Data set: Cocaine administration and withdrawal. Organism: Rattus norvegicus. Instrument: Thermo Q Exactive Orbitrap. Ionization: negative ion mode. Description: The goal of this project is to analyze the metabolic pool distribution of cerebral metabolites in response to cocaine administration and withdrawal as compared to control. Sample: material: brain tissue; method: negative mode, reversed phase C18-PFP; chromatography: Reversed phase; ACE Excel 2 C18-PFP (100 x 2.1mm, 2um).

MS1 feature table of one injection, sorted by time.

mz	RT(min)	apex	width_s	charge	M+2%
845.0	0.74	7.2e4	2	1	13
658.1	0.74	4.7e4	5	-	-
166.0	0.75	6.1e4	2	-	-
225.1	0.76	5.5e4	3	1	10
316.1	0.76	5.0e4	3	1	-
408.0	0.78	4.6e4	3	1	-
253.1	0.78	1.4e6	3	1	3
507.0	0.78	1.5e5	2	1	-
427.1	0.79	1.4e5	2	1	5
299.1	0.79	4.8e4	3	1	7
503.0	0.81	1.9e6	2	1	5
677.1	0.81	2.1e5	2	1	8
549.0	0.81	9.4e4	2	1	-
425.0	0.81	4.9e4	2	-	-
389.2	0.82	7.3e4	2	1	3
197.1	0.84	4.7e4	2	1	-
116.0	0.84	4.0e5	2	1	1
222.1	0.84	5.8e4	2	1	6
179.0	0.85	1.3e5	2	1	-
665.1	0.86	8.5e5	2	1	7
304.0	0.86	9.9e4	2	1	8
151.0	0.87	1.5e5	2	1	-
817.0	0.87	7.0e4	2	1	10
382.2	0.87	4.3e4	2	-	-
415.2	0.90	3.0e5	4	1	5
667.1	0.92	5.3e4	3	1	-
201.1	0.94	4.1e4	3	1	-
283.1	0.95	8.7e4	2	1	3
305.0	0.97	5.2e4	2	1	-
181.0	0.99	1.1e5	2	1	-
363.0	0.99	4.7e4	2	1	3
827.1	1.02	1.2e6	5	1	11
349.2	1.02	8.2e4	2	1	-
978.9	1.03	1.6e5	2	1	20
151.0	1.04	5.8e5	3	1	5
148.0	1.05	7.0e4	2	1	-
405.1	1.05	6.6e4	2	1	7
357.1	1.05	6.5e4	4	1	14
255.3	1.05	4.6e4	2	1	5
122.0	1.08	5.7e4	2	1	-
